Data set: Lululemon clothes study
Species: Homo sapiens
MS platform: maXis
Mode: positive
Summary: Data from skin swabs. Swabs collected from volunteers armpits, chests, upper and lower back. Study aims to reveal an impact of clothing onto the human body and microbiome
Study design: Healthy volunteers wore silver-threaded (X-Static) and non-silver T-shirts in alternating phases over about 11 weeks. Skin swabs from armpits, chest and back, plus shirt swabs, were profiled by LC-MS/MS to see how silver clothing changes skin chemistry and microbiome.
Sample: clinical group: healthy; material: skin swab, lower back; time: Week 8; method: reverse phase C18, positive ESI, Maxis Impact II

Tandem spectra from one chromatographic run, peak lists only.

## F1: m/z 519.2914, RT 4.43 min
{"mz": [162.061, 167.109, 185.128, 210.115, 245.141, 249.147, 317.163, 517.234, 517.278, 517.325], "y": [71.7, 75.4, 73.6, 75.4, 81.1, 84.9, 98.1, 71.7, 100.0, 88.7]}

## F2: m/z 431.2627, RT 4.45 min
{"mz": [125.090, 153.095, 171.097, 203.094, 205.043, 367.207, 377.278, 397.217, 429.181, 431.259], "y": [26.7, 24.0, 28.1, 24.7, 25.3, 32.9, 26.0, 34.3, 32.9, 100.0]}

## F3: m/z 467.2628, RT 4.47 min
{"mz": [99.039, 143.102, 180.072, 187.179, 263.149, 306.163, 312.150, 373.070, 465.279, 467.260], "y": [41.5, 46.3, 53.7, 51.2, 41.5, 59.7, 43.9, 42.7, 100.0, 90.2]}

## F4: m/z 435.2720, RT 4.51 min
{"mz": [165.056, 231.120, 244.250, 353.167, 373.227, 417.223, 417.265, 433.222, 433.260, 435.270], "y": [9.3, 8.4, 8.2, 11.0, 8.0, 8.4, 9.1, 11.0, 16.4, 100.0]}

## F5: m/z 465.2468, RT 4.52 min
{"mz": [97.065, 101.061, 108.090, 191.112, 249.124, 251.123, 425.132, 463.217, 463.260, 465.246], "y": [27.1, 25.6, 25.6, 25.6, 26.4, 31.8, 27.9, 48.8, 62.0, 100.0]}

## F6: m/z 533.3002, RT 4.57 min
{"mz": [213.111, 227.126, 231.122, 295.168, 355.210, 373.229, 513.266, 515.288, 516.282, 533.306], "y": [25.8, 43.9, 37.4, 33.5, 28.4, 26.4, 27.1, 39.4, 25.2, 100.0]}

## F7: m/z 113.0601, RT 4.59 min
{"mz": [113.060], "y": [100.0]}

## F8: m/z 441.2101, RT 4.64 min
{"mz": [123.115, 209.063, 209.155, 229.090, 231.107, 265.188, 369.137, 439.228, 439.257, 441.208], "y": [18.1, 34.0, 18.6, 18.1, 18.6, 22.3, 18.6, 41.0, 27.1, 100.0]}

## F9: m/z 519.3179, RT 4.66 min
{"mz": [125.099, 135.082, 144.978, 209.049, 245.137, 311.190, 483.292, 516.350, 517.294, 519.320], "y": [27.6, 55.2, 27.6, 27.6, 36.5, 26.2, 29.7, 28.3, 35.9, 100.0]}

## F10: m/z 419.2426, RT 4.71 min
{"mz": [107.088, 134.068, 161.082, 183.097, 202.150, 268.164, 303.188, 343.190, 417.255, 419.237], "y": [31.6, 30.7, 28.1, 29.8, 29.0, 35.1, 32.4, 28.1, 51.8, 100.0]}

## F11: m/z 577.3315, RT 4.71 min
{"mz": [171.100, 301.186, 331.120, 429.285, 437.215, 543.280, 557.301, 559.339, 575.326, 577.337], "y": [39.8, 40.9, 44.1, 43.0, 55.9, 46.2, 39.8, 47.3, 85.0, 100.0]}

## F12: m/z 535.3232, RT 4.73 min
{"mz": [233.150, 274.073, 291.158, 392.215, 419.238, 515.295, 517.288, 518.319, 533.304, 535.321], "y": [19.8, 20.8, 21.2, 19.8, 24.1, 24.1, 20.8, 20.8, 42.9, 100.0]}

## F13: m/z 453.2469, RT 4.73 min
{"mz": [107.109, 123.122, 127.103, 227.130, 265.140, 394.296, 451.172, 451.262, 451.298, 453.248], "y": [9.9, 10.2, 10.2, 13.4, 9.9, 11.6, 13.1, 22.7, 12.8, 100.0]}

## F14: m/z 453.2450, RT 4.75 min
{"mz": [167.107, 183.099, 223.170, 229.075, 257.149, 265.149, 323.142, 357.229, 451.257, 453.250], "y": [19.2, 25.3, 18.1, 22.0, 20.3, 20.9, 18.1, 25.3, 24.7, 100.0]}

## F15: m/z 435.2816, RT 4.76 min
{"mz": [121.056, 126.103, 127.116, 189.119, 218.153, 291.192, 313.168, 417.271, 433.249, 435.275], "y": [16.1, 17.1, 16.1, 16.6, 22.3, 19.2, 18.1, 17.1, 50.2, 100.0]}

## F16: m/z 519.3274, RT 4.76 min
{"mz": [97.032, 125.095, 227.150, 229.159, 319.035, 342.162, 468.214, 517.285, 517.305, 519.333], "y": [25.1, 27.9, 21.8, 22.9, 22.9, 23.5, 21.2, 54.7, 25.1, 100.0]}

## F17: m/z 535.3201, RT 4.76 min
{"mz": [184.074, 245.136, 267.157, 391.218, 476.272, 515.298, 518.318, 519.322, 533.304, 535.324], "y": [57.8, 31.7, 26.1, 27.3, 28.6, 28.0, 44.7, 26.1, 33.5, 100.0]}

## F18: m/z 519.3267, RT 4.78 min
{"mz": [165.090, 173.118, 329.199, 368.188, 403.211, 449.253, 517.280, 517.294, 517.313, 519.327], "y": [16.5, 17.0, 22.2, 16.5, 16.5, 17.0, 34.8, 28.7, 40.9, 100.0]}

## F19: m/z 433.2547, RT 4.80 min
{"mz": [95.084, 101.065, 137.106, 217.087, 220.986, 246.162, 386.298, 417.274, 431.254, 433.258], "y": [27.0, 18.7, 23.8, 17.6, 17.6, 20.2, 22.8, 19.2, 23.8, 100.0]}

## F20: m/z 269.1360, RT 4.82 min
{"mz": [111.080, 140.092, 165.100, 211.110, 224.147, 240.264, 251.032, 259.133, 267.151, 269.138], "y": [14.2, 9.6, 12.3, 9.6, 11.5, 9.2, 10.0, 13.1, 9.6, 100.0]}

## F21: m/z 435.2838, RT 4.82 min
{"mz": [93.047, 121.046, 139.048, 143.059, 199.146, 236.121, 285.205, 417.270, 433.260, 435.282], "y": [16.2, 16.7, 25.0, 18.8, 14.2, 15.0, 15.4, 23.8, 72.9, 100.0]}

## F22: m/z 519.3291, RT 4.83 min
{"mz": [221.119, 230.122, 249.149, 275.159, 287.179, 401.225, 509.192, 517.277, 517.325, 519.322], "y": [23.8, 22.7, 23.8, 40.1, 22.7, 23.3, 22.1, 50.6, 26.2, 100.0]}

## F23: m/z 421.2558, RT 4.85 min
{"mz": [95.049, 138.054, 173.925, 227.081, 238.099, 265.098, 344.265, 363.687, 403.242, 421.255], "y": [21.6, 21.6, 21.6, 23.6, 23.6, 24.3, 24.3, 23.0, 28.4, 100.0]}

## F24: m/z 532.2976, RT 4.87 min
{"mz": [123.080, 145.104, 183.112, 209.158, 269.123, 327.214, 373.147, 385.679, 398.181, 532.295], "y": [100.0, 73.6, 83.0, 77.3, 69.8, 71.7, 83.0, 75.5, 67.9, 86.8]}

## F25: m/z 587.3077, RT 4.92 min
{"mz": [171.100, 189.114, 227.128, 261.110, 379.233, 399.200, 569.302, 584.312, 585.314, 587.313], "y": [45.0, 63.1, 82.0, 45.9, 47.8, 51.4, 60.4, 100.0, 54.1, 51.4]}

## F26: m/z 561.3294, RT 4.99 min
{"mz": [109.066, 227.127, 229.112, 230.247, 359.193, 363.220, 543.333, 559.281, 559.330, 561.335], "y": [39.6, 46.9, 36.0, 47.8, 38.7, 39.6, 52.2, 42.3, 100.0, 91.0]}

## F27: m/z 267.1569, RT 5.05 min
{"mz": [93.074, 137.057, 177.089, 193.075, 207.139, 209.121, 221.152, 244.095, 249.149, 267.155], "y": [16.6, 13.0, 16.1, 14.0, 13.5, 19.2, 11.9, 11.4, 11.9, 100.0]}

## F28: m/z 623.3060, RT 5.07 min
{"mz": [167.937, 209.078, 227.130, 435.136, 435.195, 436.194, 437.214, 621.328, 621.415, 623.306], "y": [4.8, 11.3, 4.9, 4.8, 7.8, 7.2, 19.0, 6.8, 12.1, 100.0]}

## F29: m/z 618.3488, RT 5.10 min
{"mz": [118.086, 199.079, 227.126, 335.221, 397.701, 398.222, 399.199, 413.212, 616.322, 616.365], "y": [64.6, 70.7, 100.0, 95.3, 63.0, 64.6, 61.5, 73.8, 66.1, 67.7]}

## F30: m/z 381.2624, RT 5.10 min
{"mz": [99.045, 179.111, 255.132, 256.109, 299.116, 299.161, 342.663, 357.101, 379.238, 381.263], "y": [22.8, 23.6, 21.9, 25.2, 22.8, 21.9, 26.0, 24.4, 23.6, 100.0]}

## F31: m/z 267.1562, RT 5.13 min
{"mz": [152.086, 165.123, 177.144, 179.103, 189.124, 207.213, 241.002, 242.148, 265.182, 267.154], "y": [21.6, 15.5, 18.2, 16.2, 16.9, 18.2, 20.9, 16.2, 16.2, 100.0]}

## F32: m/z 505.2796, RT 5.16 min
{"mz": [245.141, 249.136, 281.160, 317.167, 355.176, 376.257, 378.211, 468.287, 503.299, 505.278], "y": [34.8, 23.0, 35.4, 75.8, 24.8, 23.6, 23.0, 23.0, 49.7, 100.0]}

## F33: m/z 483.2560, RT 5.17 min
{"mz": [151.113, 208.083, 237.123, 239.120, 331.135, 415.298, 422.684, 481.273, 481.331, 483.263], "y": [25.2, 28.8, 28.1, 28.8, 28.8, 25.2, 27.3, 54.0, 30.9, 100.0]}

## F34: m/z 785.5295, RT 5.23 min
{"mz": [205.121, 268.264, 269.266, 371.327, 372.329, 393.309, 435.165, 511.347, 547.207, 759.476], "y": [10.3, 99.0, 32.5, 100.0, 23.4, 15.5, 8.8, 10.3, 8.2, 8.8]}

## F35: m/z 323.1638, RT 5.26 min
{"mz": [107.048, 140.064, 148.105, 151.076, 176.083, 177.091, 273.127, 285.110, 321.206, 323.163], "y": [21.2, 11.5, 11.5, 11.2, 14.6, 18.8, 11.5, 10.9, 17.6, 100.0]}

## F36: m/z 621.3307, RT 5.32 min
{"mz": [167.112, 173.117, 249.108, 377.227, 378.168, 383.215, 618.375, 619.314, 619.378, 621.322], "y": [43.1, 34.9, 45.9, 33.0, 39.5, 47.7, 44.9, 38.5, 69.7, 100.0]}

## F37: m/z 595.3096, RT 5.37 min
{"mz": [143.109, 176.096, 249.107, 277.216, 338.111, 354.703, 359.199, 593.339, 593.390, 595.311], "y": [35.2, 30.4, 30.4, 48.8, 42.4, 29.6, 40.8, 44.8, 41.6, 100.0]}

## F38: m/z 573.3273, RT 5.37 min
{"mz": [125.100, 189.113, 227.126, 337.102, 397.216, 399.239, 555.334, 556.321, 571.321, 573.331], "y": [41.3, 47.9, 62.8, 100.0, 38.8, 64.5, 38.8, 56.2, 42.1, 55.4]}

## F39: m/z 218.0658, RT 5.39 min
{"mz": [105.034, 106.036, 160.989, 162.998, 179.004, 186.047, 195.048, 197.011, 205.057, 215.021], "y": [100.0, 16.1, 24.9, 11.1, 22.0, 11.1, 10.8, 31.2, 10.8, 37.1]}

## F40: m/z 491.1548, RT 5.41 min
{"mz": [105.033, 149.060, 160.991, 197.011, 285.065, 334.096, 335.098, 371.080, 389.092, 475.106], "y": [19.9, 17.9, 6.9, 6.9, 7.2, 100.0, 12.8, 12.9, 5.7, 16.5]}

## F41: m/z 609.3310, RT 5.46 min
{"mz": [95.084, 213.976, 263.159, 281.170, 337.167, 339.245, 452.243, 593.245, 607.380, 609.329], "y": [33.3, 33.3, 32.4, 52.8, 32.4, 42.6, 36.1, 33.3, 72.2, 100.0]}

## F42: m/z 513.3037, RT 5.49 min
{"mz": [95.045, 113.097, 174.132, 227.130, 246.118, 267.121, 467.260, 511.292, 511.336, 513.298], "y": [25.0, 24.3, 30.4, 37.2, 29.1, 30.4, 70.9, 35.8, 29.1, 100.0]}

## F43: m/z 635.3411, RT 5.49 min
{"mz": [187.117, 201.169, 249.111, 262.151, 337.097, 393.220, 409.222, 447.237, 633.358, 635.342], "y": [12.6, 11.3, 22.6, 12.0, 23.3, 12.6, 23.0, 15.4, 20.4, 100.0]}

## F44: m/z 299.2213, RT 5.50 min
{"mz": [100.094, 109.067, 133.064, 229.069, 245.132, 268.023, 279.160, 282.273, 289.150, 299.220], "y": [12.5, 11.4, 27.7, 9.7, 9.3, 11.1, 11.4, 15.9, 10.7, 100.0]}

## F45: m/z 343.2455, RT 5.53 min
{"mz": [99.083, 106.050, 220.216, 238.185, 241.231, 265.185, 305.224, 307.195, 325.258, 343.244], "y": [15.3, 31.1, 18.4, 14.8, 19.9, 15.8, 17.9, 14.3, 24.0, 100.0]}

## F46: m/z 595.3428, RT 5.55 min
{"mz": [97.070, 193.083, 209.153, 235.135, 377.191, 407.240, 435.233, 593.334, 593.353, 595.345], "y": [24.7, 20.3, 29.1, 19.8, 25.8, 31.3, 20.9, 26.9, 42.3, 100.0]}

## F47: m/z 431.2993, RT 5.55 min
{"mz": [129.075, 143.078, 209.078, 223.134, 288.991, 293.105, 299.085, 333.196, 413.291, 431.297], "y": [14.0, 11.2, 10.4, 11.2, 12.6, 15.1, 11.5, 13.7, 12.6, 100.0]}

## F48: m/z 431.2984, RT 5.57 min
{"mz": [94.075, 98.986, 179.065, 185.093, 210.952, 225.104, 290.048, 307.201, 391.158, 431.297], "y": [15.5, 13.7, 15.5, 14.2, 14.6, 14.2, 15.0, 14.6, 14.6, 100.0]}

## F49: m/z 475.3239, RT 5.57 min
{"mz": [157.080, 163.077, 227.129, 233.153, 273.156, 330.663, 349.166, 426.245, 473.250, 475.321], "y": [8.8, 9.1, 8.8, 8.1, 8.1, 9.1, 8.3, 9.3, 8.6, 100.0]}

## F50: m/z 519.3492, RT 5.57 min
{"mz": [137.126, 184.071, 217.142, 218.093, 263.244, 329.209, 397.218, 517.262, 517.308, 519.352], "y": [9.6, 18.6, 12.0, 10.1, 9.9, 9.9, 10.1, 9.6, 11.1, 100.0]}

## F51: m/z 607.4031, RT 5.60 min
{"mz": [141.105, 143.111, 265.181, 341.202, 371.214, 523.846, 589.364, 605.342, 605.357, 607.400], "y": [18.1, 20.0, 18.6, 19.1, 20.5, 23.7, 27.0, 25.6, 45.1, 100.0]}

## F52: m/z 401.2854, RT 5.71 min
{"mz": [114.097, 155.113, 171.140, 191.102, 209.078, 253.157, 267.203, 329.709, 399.332, 401.289], "y": [18.6, 14.4, 14.0, 15.3, 14.9, 15.3, 14.4, 16.7, 16.7, 100.0]}

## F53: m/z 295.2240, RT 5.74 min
{"mz": [112.041, 181.121, 191.107, 193.158, 207.136, 255.237, 259.201, 270.115, 277.188, 277.217], "y": [64.0, 52.0, 64.0, 48.0, 48.0, 48.0, 50.0, 50.0, 100.0, 64.0]}

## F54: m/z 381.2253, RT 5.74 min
{"mz": [89.060, 101.071, 133.101, 197.114, 227.051, 267.141, 341.154, 349.197, 379.226, 381.226], "y": [18.6, 13.5, 26.0, 15.3, 17.7, 15.8, 14.9, 17.7, 23.3, 100.0]}

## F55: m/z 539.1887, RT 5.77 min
{"mz": [135.115, 218.103, 339.269, 359.257, 399.239, 520.303, 536.322, 537.322, 537.385, 539.189], "y": [3.3, 3.5, 2.8, 2.8, 3.3, 4.2, 3.9, 5.2, 3.5, 100.0]}

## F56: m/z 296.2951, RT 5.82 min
{"mz": [81.069, 85.104, 151.111, 163.149, 191.187, 277.098, 277.148, 277.217, 279.234, 296.294], "y": [9.6, 11.0, 9.6, 13.1, 9.0, 9.6, 9.6, 11.6, 9.6, 100.0]}

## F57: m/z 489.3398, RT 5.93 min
{"mz": [133.083, 259.175, 280.216, 314.135, 318.182, 373.263, 446.707, 469.316, 487.306, 489.340], "y": [3.8, 3.8, 4.6, 4.4, 3.9, 4.2, 3.9, 4.3, 4.7, 100.0]}

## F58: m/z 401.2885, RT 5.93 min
{"mz": [109.097, 163.081, 226.221, 229.154, 253.170, 296.296, 297.296, 381.192, 399.365, 401.288], "y": [4.8, 5.5, 4.5, 4.8, 4.4, 35.1, 11.7, 5.6, 13.0, 100.0]}

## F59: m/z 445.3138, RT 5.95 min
{"mz": [107.085, 113.095, 125.095, 127.011, 204.035, 251.181, 283.090, 291.196, 328.195, 445.311], "y": [13.0, 11.9, 11.5, 13.3, 12.2, 10.7, 11.1, 11.9, 11.9, 100.0]}

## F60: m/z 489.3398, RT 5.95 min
{"mz": [172.113, 209.078, 248.916, 291.189, 451.319, 457.304, 458.966, 487.330, 487.743, 489.340], "y": [16.4, 16.4, 16.4, 16.4, 20.5, 22.7, 16.4, 23.6, 17.3, 100.0]}
